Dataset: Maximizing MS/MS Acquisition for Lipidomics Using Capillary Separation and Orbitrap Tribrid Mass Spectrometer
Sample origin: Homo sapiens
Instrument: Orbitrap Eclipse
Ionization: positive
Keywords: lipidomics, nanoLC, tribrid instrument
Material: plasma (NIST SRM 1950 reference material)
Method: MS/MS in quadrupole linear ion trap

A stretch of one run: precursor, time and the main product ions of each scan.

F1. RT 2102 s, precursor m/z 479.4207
[479.4230,100]
[142.0670,87]
[241.0650,31]
[371.9521,30]
[227.0861,28]
[223.0901,26]
[148.9710,26]
[166.8660,22]
[300.1100,22]
[240.1450,21]
[225.8900,20]
[239.0970,17]
[296.1700,17]
[242.2131,17]
[222.0240,17]
[297.1331,16]
[300.7740,15]
[385.1750,15]
[301.9260,15]
[371.1230,14]
[150.1001,14]
[167.9830,14]

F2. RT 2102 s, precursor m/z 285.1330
[99.0110,100]
[144.0400,100]
[143.0240,92]
[56.9491,85]
[142.0580,72]
[268.8860,61]
[54.9431,57]
[87.9770,52]
[109.1470,44]
[89.0410,41]
[187.1360,40]
[95.0981,33]
[125.0200,30]
[267.0760,29]
[145.1041,27]
[270.9050,27]
[85.0541,27]
[123.0760,26]
[201.1450,24]
[160.9720,24]
[81.0510,20]
[84.0791,19]

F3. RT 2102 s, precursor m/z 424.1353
[99.0310,100]
[353.6601,29]
[133.0221,16]
[381.9980,12]
[406.2090,12]
[56.9680,10]
[352.2330,9]
[114.9980,6]
[342.1461,6]
[239.2860,6]
[83.0070,6]
[354.0811,5]
[184.0821,5]
[355.7520,5]
[88.9670,5]
[351.8120,5]
[388.2360,4]
[101.0890,4]
[73.0971,4]
[355.1691,4]
[162.0290,4]
[368.3340,4]

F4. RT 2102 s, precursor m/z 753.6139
[184.0760,100]
[185.1250,31]
[186.0410,10]
[570.5460,7]
[86.1111,4]

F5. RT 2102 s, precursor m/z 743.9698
[538.9191,100]
[511.8570,92]
[496.8750,65]
[620.7451,64]
[469.8010,44]
[412.7620,41]
[621.0861,37]
[454.6920,33]
[427.7760,29]
[184.0590,22]
[578.7421,20]
[455.1301,19]
[525.9750,15]
[701.9450,12]
[400.6521,11]
[620.0510,11]
[484.9840,9]
[384.9650,9]
[554.8690,9]
[399.9360,9]
[356.7200,8]
[483.6801,8]

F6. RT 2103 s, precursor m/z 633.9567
[264.3061,100]
[265.2860,93]
[551.9270,27]
[383.8570,26]
[509.9440,22]
[467.8130,21]
[525.0031,19]
[355.8090,18]
[384.7260,17]
[282.3420,14]
[283.2680,13]
[510.9410,13]
[397.7570,10]
[426.7480,9]
[425.7230,9]
[252.1931,8]
[426.0390,8]
[382.9441,7]
[615.7480,6]
[441.6711,6]
[253.1200,6]
[483.8350,6]

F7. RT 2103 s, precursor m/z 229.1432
[100.0270,100]
[68.9621,10]
[115.1010,6]
[88.0930,5]
[54.9510,5]
[107.9871,3]

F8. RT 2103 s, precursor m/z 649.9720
[631.6810,100]
[550.0031,97]
[283.3090,82]
[423.7740,33]
[507.9290,33]
[465.8351,30]
[522.9930,23]
[581.9580,19]
[382.1890,17]
[265.2510,15]
[396.8440,14]
[300.3510,14]
[263.9780,14]
[465.5260,13]
[263.1450,12]
[282.0020,11]
[442.0021,11]
[381.7880,11]
[539.6800,11]
[333.3890,10]
[481.8250,9]
[353.4260,9]

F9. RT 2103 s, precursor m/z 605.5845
[571.6120,100]
[300.2440,67]
[299.2621,57]
[347.3330,50]
[346.2711,37]
[266.2641,13]
[265.2200,11]
[108.8980,8]
[202.1760,8]
[565.2801,8]
[80.9970,7]
[111.1280,6]
[348.0230,6]
[203.2291,6]
[588.5310,6]
[522.7130,6]
[340.0810,6]
[97.0190,6]
[123.0411,6]
[564.7801,6]
[440.1930,5]
[346.7721,5]

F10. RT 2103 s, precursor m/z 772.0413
[239.0880,100]
[225.1001,65]
[184.0320,58]
[221.0470,56]
[299.0730,46]
[295.1910,43]
[167.0350,31]
[369.1260,31]
[149.0230,26]
[506.9420,13]
[268.2980,13]
[227.0481,12]
[490.0070,8]
[355.2040,8]
[280.9771,8]
[422.8240,7]
[539.0240,7]
[534.1190,6]
[464.8020,6]
[73.0310,6]
[510.9540,6]
[602.1500,5]

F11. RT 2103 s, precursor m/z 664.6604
[496.2971,100]
[552.3210,92]
[608.4350,61]
[495.3160,49]
[622.8190,28]
[540.8710,27]
[513.9221,25]
[551.4070,22]
[498.7840,21]
[646.6960,20]
[440.1461,17]
[439.1960,11]
[456.8680,11]
[471.7770,11]
[386.7310,7]
[264.3010,7]
[607.4330,6]
[310.2451,6]
[415.0601,6]
[485.7680,5]
[495.8830,5]
[527.8400,5]

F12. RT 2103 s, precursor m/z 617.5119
[385.9110,100]
[469.6711,63]
[511.8130,58]
[400.6960,45]
[468.7700,44]
[526.8151,39]
[553.9741,39]
[470.0790,35]
[484.8120,34]
[384.6971,33]
[428.0050,32]
[427.6500,31]
[357.6660,30]
[442.8490,27]
[599.5570,25]
[372.7641,23]
[80.9480,20]
[356.0640,18]
[227.0830,18]
[450.9680,17]
[571.7330,16]
[71.0670,16]

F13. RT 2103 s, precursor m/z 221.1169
[91.0561,100]
[72.8980,98]
[92.0350,64]
[74.0000,64]
[96.0120,13]
[166.0341,12]
[95.0220,11]
[138.0271,11]
[179.9700,11]
[57.0491,10]
[86.9660,10]
[161.8820,10]
[93.0061,6]
[137.0701,6]
[74.9590,6]
[57.9540,5]
[105.0270,5]
[106.0910,5]
[208.0711,5]
[110.0850,4]
[142.8910,4]
[194.0260,4]

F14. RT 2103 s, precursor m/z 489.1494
[105.0421,100]
[411.1010,93]
[123.0960,90]
[418.9261,60]
[401.1270,32]
[377.0850,21]
[119.0340,21]
[74.0970,20]
[166.9440,18]
[393.0271,16]
[90.9341,14]
[257.0811,14]
[94.9750,12]
[416.9640,12]
[433.3721,11]
[120.0490,11]
[454.2990,10]
[417.7930,9]
[319.0620,9]
[134.9231,9]
[72.9710,9]
[149.0160,8]

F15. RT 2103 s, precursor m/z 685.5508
[685.5430,100]
[570.6080,58]
[412.4330,11]
[359.9300,9]
[468.3720,8]
[411.2990,7]
[356.2080,6]
[354.9910,6]
[439.2420,5]
[524.4570,5]
[184.0341,5]
[95.0790,4]
[359.0630,4]
[523.5560,4]
[571.2690,4]
[430.3481,3]
[342.0820,3]
[285.9700,3]
[72.9591,3]
[384.4060,3]
[667.6340,2]
[66.9061,2]

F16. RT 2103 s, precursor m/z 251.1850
[234.0660,100]
[59.0160,97]
[235.1790,89]
[196.1370,57]
[56.9250,56]
[224.0510,31]
[149.9560,27]
[60.0551,24]
[100.9380,24]
[149.0250,19]
[164.1111,17]
[99.0840,16]
[193.1191,16]
[110.1440,16]
[154.0381,14]
[210.1221,13]
[95.0480,12]
[140.0320,12]
[86.8770,11]
[209.2300,11]
[206.1990,11]
[112.0620,10]

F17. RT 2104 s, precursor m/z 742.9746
[619.9551,100]
[537.8600,80]
[184.0661,71]
[510.9100,48]
[742.9760,38]
[453.8770,32]
[468.6810,29]
[495.7430,23]
[510.1001,18]
[482.9460,16]
[524.9410,16]
[496.1431,13]
[412.0440,12]
[538.3130,11]
[700.9510,10]
[577.8030,10]
[550.7740,10]
[383.9670,10]
[299.0170,9]
[410.9540,9]
[579.4230,8]
[467.7371,8]

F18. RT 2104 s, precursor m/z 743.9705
[184.0630,100]
[621.9240,50]
[539.8500,37]
[455.7300,20]
[497.8570,19]
[512.7670,19]
[413.7791,19]
[428.7110,12]
[385.8220,10]
[620.9641,10]
[470.9420,10]
[538.7671,9]
[511.9150,8]
[512.4520,8]
[454.7851,7]
[412.8480,7]
[526.7620,6]
[580.1550,5]
[654.5400,5]
[401.7881,5]
[384.7260,5]
[357.6651,4]

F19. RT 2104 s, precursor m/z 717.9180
[512.8550,100]
[580.9141,74]
[386.8200,67]
[470.8881,64]
[428.8100,57]
[184.0760,44]
[544.8400,33]
[565.8740,33]
[523.7311,33]
[566.8600,31]
[485.9041,29]
[608.0681,28]
[495.8360,27]
[442.9160,22]
[516.5811,21]
[401.8741,20]
[512.0060,19]
[427.9020,17]
[516.9061,16]
[443.8051,16]
[538.9040,15]
[356.8270,15]

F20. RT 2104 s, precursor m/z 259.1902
[123.0360,100]
[100.9930,86]
[217.0780,72]
[81.0310,57]
[95.0151,56]
[175.0831,54]
[69.0230,51]
[129.0231,48]
[241.2410,48]
[213.0700,47]
[121.0531,47]
[98.9550,41]
[135.1031,41]
[83.0501,37]
[54.9590,34]
[107.1340,34]
[184.9840,34]
[71.0761,32]
[189.0480,32]
[199.2360,32]
[171.0280,30]
[56.9710,30]

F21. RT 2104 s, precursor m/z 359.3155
[99.0551,100]
[100.0311,38]
[270.0180,8]
[81.0910,8]
[54.9930,8]
[56.9110,7]
[71.0840,6]
[84.9520,5]
[91.0730,5]
[226.1541,4]
[269.0960,4]
[340.9800,4]
[341.3250,3]
[72.9790,3]

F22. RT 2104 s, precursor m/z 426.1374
[228.9200,100]
[356.1591,71]
[270.9780,70]
[101.0470,52]
[384.0050,35]
[349.0500,30]
[57.0680,19]
[85.0170,18]
[370.0850,17]
[408.1721,16]
[213.0351,16]
[284.8071,16]
[95.0421,14]
[123.1101,13]
[369.7070,13]
[148.9980,13]
[80.9701,12]
[210.0090,11]
[58.9860,11]
[73.9670,10]
[373.2610,10]
[98.9941,9]

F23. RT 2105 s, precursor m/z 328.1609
[239.1151,100]
[221.0850,76]
[224.9120,28]
[98.9870,22]
[57.0420,11]
[72.9860,10]
[153.9491,7]
[95.0940,6]
[71.0290,5]
[111.1420,5]
[227.1380,5]
[83.0071,4]
[97.1060,4]
[143.8780,4]
[300.1750,4]
[234.1700,4]
[68.9990,4]
[213.1970,4]
[90.9410,3]
[153.0910,3]
[230.2051,3]
[84.9710,3]

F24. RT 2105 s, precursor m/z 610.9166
[356.0830,100]
[355.0010,53]
[239.0160,21]
[510.9600,20]
[469.0321,15]
[426.7090,15]
[221.0520,14]
[286.0601,14]
[514.8330,13]
[416.0740,13]
[543.2311,11]
[221.9421,11]
[284.9790,10]
[299.2580,10]
[149.0440,10]
[166.8410,9]
[490.0830,8]
[73.0541,7]
[240.1340,7]
[402.1201,7]
[592.2850,6]
[484.3321,6]

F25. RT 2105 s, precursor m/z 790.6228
[184.0981,100]
[185.1040,20]
[790.6331,12]
[186.0720,10]
[731.5890,7]

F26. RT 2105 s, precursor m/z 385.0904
[225.1021,100]
[356.7690,90]
[238.9921,52]
[221.0320,42]
[299.0521,22]
[149.0210,17]
[73.0200,17]
[295.0731,17]
[99.0210,16]
[226.9380,16]
[166.9720,14]
[91.0321,13]
[102.0671,7]
[280.9930,5]
[123.0550,5]
[313.0731,4]

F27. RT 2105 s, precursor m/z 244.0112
[115.0510,100]
[69.0950,51]
[73.0570,12]
[162.1370,11]
[227.9661,9]
[54.9110,9]
[217.9071,9]
[101.0591,8]
[109.0680,7]
[96.9620,7]
[129.0000,7]
[114.0150,6]
[98.9580,6]
[164.0300,5]
[111.9580,5]
[186.0831,5]
[131.9820,4]
[67.0450,4]
[111.0840,4]
[154.9901,4]
[83.0930,4]
[174.0750,3]

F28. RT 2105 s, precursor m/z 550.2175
[384.7721,100]
[426.8380,64]
[468.8091,39]
[240.1110,12]
[239.0681,11]
[510.8571,11]
[296.0350,9]
[221.0430,9]
[241.0840,9]
[223.0890,8]
[357.1000,8]
[372.1510,8]
[227.0341,8]
[226.0811,6]
[222.1640,6]
[242.1970,6]
[224.1260,6]
[497.2430,6]
[384.0280,6]
[224.9731,5]
[300.2420,5]
[167.0141,5]

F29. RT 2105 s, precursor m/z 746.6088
[184.0820,100]
[185.1460,20]
[623.4960,10]
[287.2780,6]
[86.1050,5]
[146.9001,4]
[286.2191,4]
[606.5850,3]

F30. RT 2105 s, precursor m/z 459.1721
[383.3490,100]
[158.9720,98]
[225.0620,96]
[299.9590,92]
[225.9940,76]
[149.0440,75]
[239.1270,72]
[166.9320,62]
[240.1280,46]
[221.0840,40]
[299.1710,40]
[168.0051,35]
[222.1910,33]
[150.0790,30]
[296.0000,28]
[369.8980,19]
[90.9950,19]
[57.0141,18]
[227.0331,15]
[73.0370,15]
[442.3480,12]
[102.0720,11]

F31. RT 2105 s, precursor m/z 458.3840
[127.0021,100]
[308.2700,62]
[203.0900,24]
[199.0161,22]
[181.0121,19]
[109.1161,14]
[315.0710,12]
[133.0550,11]
[121.0140,9]
[152.9720,9]
[71.1001,8]
[185.0301,8]
[118.8830,8]
[202.1710,7]
[402.2021,6]
[287.2580,6]
[159.0780,6]
[357.2390,5]
[89.0250,5]
[398.3120,4]
[383.9980,4]
[270.0500,4]

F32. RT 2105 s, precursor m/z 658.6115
[292.3030,100]
[264.3230,53]
[534.8730,20]
[290.2170,18]
[508.0141,15]
[510.9940,12]
[640.6730,11]
[616.9230,11]
[280.3210,10]
[623.4720,10]
[89.0310,10]
[413.2480,10]
[616.5881,9]
[450.7350,8]
[507.5500,8]
[521.8541,8]
[451.1290,7]
[132.9760,7]
[283.2120,6]
[492.9770,6]
[385.2591,5]
[252.2270,5]

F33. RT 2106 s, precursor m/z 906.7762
[184.0271,100]
[629.5780,14]
[86.0790,9]
[305.7111,6]
[672.7570,6]
[762.5610,5]
[605.5411,5]
[577.4451,5]
[133.0090,5]
[821.5940,5]
[673.6530,4]
[483.4730,4]
[307.2890,4]
[306.1460,4]
[888.4020,4]
[579.7380,3]
[397.2991,3]
[184.9930,3]
[577.8030,3]
[79.0650,3]

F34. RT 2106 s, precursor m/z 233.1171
[56.9250,100]
[177.0151,61]
[215.1791,36]
[120.9711,31]
[145.0531,27]
[58.9860,26]
[187.1281,25]
[135.1520,22]
[95.0040,21]
[191.1380,21]
[69.0530,20]
[131.0580,19]
[158.9790,19]
[163.0730,19]
[105.0560,18]
[109.0150,18]
[93.0111,15]
[107.0311,15]
[178.0610,14]
[83.0370,13]
[216.9410,13]
[111.1111,11]

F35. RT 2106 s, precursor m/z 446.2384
[148.9281,100]
[360.9350,55]
[359.0700,27]
[85.0451,25]
[99.0461,24]
[70.9580,22]
[166.9091,22]
[56.9720,18]
[72.9460,18]
[91.0270,17]
[225.0220,10]
[359.9130,8]
[343.0121,8]
[341.1530,8]
[99.9721,7]
[223.0730,7]
[227.0500,5]
[206.0721,4]
[429.0581,4]
[205.1050,4]
[74.8990,4]
[149.8940,3]

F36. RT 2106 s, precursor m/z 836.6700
[184.0330,100]
[653.6520,14]
[777.6530,9]
[86.0930,5]
[185.0560,4]

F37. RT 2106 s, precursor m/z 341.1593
[99.0850,100]
[72.9810,80]
[90.9940,74]
[56.9561,37]
[325.9940,36]
[92.1121,35]
[100.0550,33]
[73.9480,25]
[54.9050,24]
[71.0820,15]
[85.0460,14]
[307.1950,12]
[81.0350,12]
[226.2311,10]
[323.9570,9]
[125.1441,9]
[85.9980,8]
[282.1960,7]
[283.0340,7]
[270.2230,6]
[95.0960,6]
[111.1041,6]

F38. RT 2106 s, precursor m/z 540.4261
[340.2570,100]
[123.1371,15]
[102.1321,11]
[327.1970,11]
[283.1990,9]
[133.0310,8]
[302.9831,8]
[507.3290,7]
[487.4210,6]
[300.8490,6]
[301.1550,6]
[522.2980,6]
[506.9181,6]
[334.6770,5]
[298.9711,5]
[73.0330,5]
[57.0441,4]
[485.2470,4]
[162.8971,4]
[302.1301,4]
[284.2251,4]
[366.2190,4]

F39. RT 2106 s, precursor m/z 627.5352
[627.5300,100]
[341.1930,38]
[95.0280,17]
[91.0400,11]
[81.0880,11]
[238.9830,10]
[225.9650,10]
[119.0130,9]
[105.0231,9]
[85.0911,8]
[240.0701,7]
[97.0551,7]
[240.9530,7]
[66.9830,7]
[133.1280,7]
[515.2151,6]
[297.1320,6]
[223.2671,6]
[371.9460,6]
[224.9200,6]
[71.0190,5]
[225.2570,5]

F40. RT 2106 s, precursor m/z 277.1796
[222.1700,100]
[57.0401,97]
[236.1810,78]
[59.9600,58]
[57.9140,26]
[260.0460,24]
[94.9630,24]
[68.9830,24]
[172.0260,23]
[180.1941,23]
[203.0991,22]
[132.0931,19]
[156.9791,16]
[137.1740,16]
[166.0091,16]
[221.0500,15]
[83.0710,15]
[115.0430,15]
[204.0711,14]
[162.1620,14]
[177.0750,14]
[158.9900,14]

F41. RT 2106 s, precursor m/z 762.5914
[184.0650,100]
[185.0260,27]
[186.0450,10]
[86.1201,4]

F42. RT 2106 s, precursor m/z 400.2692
[267.1150,100]
[277.1600,99]
[56.9321,98]
[249.0201,93]
[88.0930,56]
[199.0331,54]
[239.1460,38]
[295.1770,37]
[111.0610,33]
[165.1391,28]
[147.0060,27]
[71.0030,26]
[129.0190,26]
[101.0301,24]
[83.0191,20]
[57.9900,20]
[137.0901,19]
[197.1510,19]
[150.9190,18]
[54.9800,17]
[85.0560,16]
[202.1791,13]

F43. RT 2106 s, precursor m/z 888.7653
[615.5081,100]
[601.6120,99]
[575.4301,89]
[591.6011,79]
[672.6030,57]
[589.6730,49]
[184.1040,42]
[95.0360,38]
[589.3491,35]
[888.7690,35]
[99.0490,29]
[575.8290,27]
[279.2251,22]
[239.1430,19]
[163.0210,18]
[80.9320,18]
[673.6980,14]
[92.8990,12]
[263.2560,12]
[502.4261,11]
[83.1060,11]
[134.9831,11]

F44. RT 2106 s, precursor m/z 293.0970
[122.9871,100]
[101.0660,66]
[148.9520,19]
[197.1040,14]
[56.9410,12]
[58.9580,9]
[176.9990,8]
[193.1091,8]
[95.0910,7]
[251.1090,6]
[237.1130,6]
[71.0050,5]
[209.1560,4]
[232.9460,4]
[83.0070,4]
[190.9720,4]
[85.1130,4]
[181.1181,3]
[135.1171,3]
[275.1880,3]
[205.0441,3]
[69.0230,3]

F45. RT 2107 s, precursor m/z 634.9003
[265.2790,100]
[264.3090,66]
[266.2510,37]
[283.3180,17]
[253.2791,11]
[282.2721,10]
[616.6840,9]
[252.2540,7]
[552.9761,7]
[468.9410,7]
[384.8350,6]
[284.2971,6]
[510.9520,6]
[426.8390,6]

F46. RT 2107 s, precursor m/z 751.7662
[264.2151,100]
[632.6721,39]
[184.0621,27]
[695.5200,18]
[282.2820,13]
[627.5920,11]
[252.2800,8]
[695.9080,8]
[614.7311,7]
[639.5211,7]
[692.4740,5]
[568.4581,5]
[146.9130,5]
[265.1291,4]
[627.9681,4]
[583.5130,3]

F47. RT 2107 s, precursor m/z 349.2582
[147.0910,100]
[228.9270,70]
[149.0420,39]
[56.9100,37]
[121.1571,12]
[59.0050,11]
[80.9510,10]
[271.1490,10]
[95.0700,10]
[83.0331,9]
[163.0260,9]
[85.0200,9]
[158.8600,8]
[118.9540,7]
[55.0010,6]
[66.9820,6]
[307.1551,6]
[161.1450,5]
[331.2830,5]
[291.0840,5]
[156.1890,5]
[124.9920,5]

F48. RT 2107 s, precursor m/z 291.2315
[121.0110,100]
[56.9711,82]
[123.0230,64]
[147.0361,42]
[197.0561,38]
[105.0260,35]
[58.9690,31]
[81.0980,30]
[137.0720,29]
[203.1530,27]
[179.0421,26]
[161.0500,26]
[245.0760,23]
[273.1070,22]
[107.0640,22]
[109.1171,21]
[135.0741,21]
[231.0461,20]
[255.0040,19]
[149.0670,19]
[71.0270,18]
[175.1030,18]

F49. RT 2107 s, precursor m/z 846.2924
[239.0331,100]
[224.9751,83]
[221.1021,73]
[295.1470,50]
[298.9970,47]
[369.0830,26]
[167.0610,24]
[184.0470,21]
[148.9650,20]
[286.2210,15]
[227.0780,9]
[355.0780,9]
[281.0820,8]
[313.1060,8]
[73.0030,8]
[663.4590,7]
[223.0320,5]
[90.9180,4]
[359.1780,3]

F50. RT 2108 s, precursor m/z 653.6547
[265.2740,100]
[266.3040,69]
[264.2170,55]
[635.6771,34]
[653.6481,23]
[267.2761,20]
[554.0510,18]
[340.2981,10]
[511.9560,10]
[253.1730,10]
[284.3380,8]
[282.2620,7]
[469.7791,7]
[617.6340,7]
[254.1611,5]
[385.6760,5]
[585.8851,4]
[427.9320,4]
[526.7810,3]

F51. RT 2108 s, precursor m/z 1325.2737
[673.6310,100]
[674.6771,92]
[675.6860,37]
[672.6461,34]

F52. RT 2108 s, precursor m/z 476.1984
[142.0291,100]
[226.9950,41]
[241.0840,32]
[166.9980,31]
[372.0520,31]
[223.0721,29]
[222.1630,29]
[301.8600,27]
[239.0460,26]
[298.0350,25]
[88.0630,20]
[225.0060,20]
[149.0140,19]
[371.0960,19]
[202.1251,18]
[242.1880,18]
[225.9780,17]
[97.0730,14]
[220.8650,14]
[301.1370,14]
[295.8780,13]
[296.9471,12]

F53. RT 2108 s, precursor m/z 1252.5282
[264.2250,100]
[620.8911,55]
[356.8411,53]
[728.3030,43]
[1022.5630,43]
[426.8370,36]
[384.9240,35]
[582.6281,32]
[538.7800,30]
[508.7910,27]
[733.3370,25]
[580.5430,25]
[812.2450,24]
[1008.3961,24]
[1020.3490,23]
[578.8541,23]
[730.2620,23]
[384.4270,22]
[1052.4591,22]
[978.5760,21]
[468.9270,20]
[646.6570,18]

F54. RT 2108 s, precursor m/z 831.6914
[672.6580,100]
[183.9720,77]
[648.5991,33]
[181.9921,16]
[772.5171,11]
[184.9710,8]
[626.4880,6]
[147.0130,5]
[647.4031,5]
[571.5770,4]
[673.5100,3]
[355.0840,3]

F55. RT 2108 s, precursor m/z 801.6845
[184.0350,100]
[185.0900,27]
[186.1700,5]
[672.5901,5]
[86.0130,4]
[620.5030,4]

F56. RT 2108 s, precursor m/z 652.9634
[555.9540,100]
[514.1330,41]
[513.8000,37]
[531.8210,34]
[429.8120,34]
[528.8651,34]
[588.0240,33]
[387.7561,31]
[472.0701,28]
[467.3040,27]
[476.6891,16]
[407.4450,16]
[216.1740,15]
[360.9590,15]
[534.5960,14]
[532.3070,14]
[504.9281,13]
[359.7831,13]
[382.0140,12]
[637.7411,12]
[638.2160,12]
[464.7910,11]

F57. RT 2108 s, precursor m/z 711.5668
[570.6210,100]
[711.5731,19]
[412.4330,17]
[578.6111,16]
[95.0990,15]
[438.3931,13]
[506.9711,13]
[528.4410,9]
[440.4501,8]
[522.5580,7]
[550.5920,7]
[81.0660,7]
[83.0540,7]
[599.4440,7]
[411.3631,6]
[494.3300,6]
[121.1130,5]
[575.1050,5]
[423.1030,5]
[577.5341,5]
[264.1631,5]
[97.0580,5]

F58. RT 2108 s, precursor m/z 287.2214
[99.0451,100]
[68.9570,37]
[111.0731,35]
[54.9500,25]
[269.2640,25]
[160.9690,21]
[57.0261,15]
[175.0161,15]
[191.1240,13]
[85.1170,13]
[135.0470,12]
[227.1390,12]
[109.0901,12]
[189.0780,11]
[63.0241,10]
[148.9890,10]
[95.0391,10]
[212.9681,10]
[133.0601,10]
[124.9600,10]
[177.0771,9]
[116.9920,9]

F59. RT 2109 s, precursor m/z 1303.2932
[264.2730,100]
[265.2900,90]
[266.2700,49]
[633.7161,25]
[253.3061,19]
[635.8331,18]
[282.3420,17]
[1114.5360,14]
[325.0120,14]
[603.5720,13]
[236.1790,11]
[542.6771,10]
[634.6740,10]
[494.2560,9]
[760.4450,8]
[635.2590,8]
[283.2180,8]
[632.6340,7]
[672.6680,7]
[743.1730,7]
[618.0670,6]
[146.8710,6]

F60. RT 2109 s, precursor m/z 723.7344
[264.2540,100]
[74.0030,73]
[146.9340,37]
[599.4560,24]
[632.6860,20]
[399.2350,20]
[398.1770,18]
[282.2190,18]
[667.6050,17]
[540.4460,15]
[577.4271,11]
[611.4590,8]
[705.5021,7]
[397.2531,6]
[687.6411,6]
[632.3181,5]
[599.8981,4]
[237.0321,4]
[664.7521,4]
[399.6981,4]
[577.8251,4]
[467.4091,4]

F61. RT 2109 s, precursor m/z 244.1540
[54.9050,100]
[73.0620,40]
[160.0020,29]
[244.1570,20]
[216.0320,19]
[188.0660,8]
[68.9630,7]
[114.0100,7]
[121.0540,7]
[112.0171,7]
[226.2420,6]
[81.1020,6]
[225.9280,5]
[198.0870,5]
[141.0130,5]
[107.0320,5]
[84.9420,5]
[158.0030,5]
[97.0021,4]
[57.0101,4]
[181.0431,3]
[57.9761,3]

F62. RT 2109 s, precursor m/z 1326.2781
[674.6630,100]
[673.6570,86]
[675.5500,74]
[676.6230,26]
[675.9720,21]
[672.8710,14]
[676.2880,13]
[672.4561,8]
[677.0970,7]
[870.0690,4]
[503.8590,4]

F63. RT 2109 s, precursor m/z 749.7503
[264.1930,100]
[184.0930,59]
[625.5460,39]
[632.6620,37]
[146.9151,25]
[184.9751,12]
[614.6780,10]
[282.2080,10]
[252.2811,7]
[603.9270,4]
[368.2610,4]
[110.9621,4]
[633.1070,4]
[119.1140,4]
[265.2761,4]
[249.2330,4]
[384.9370,3]
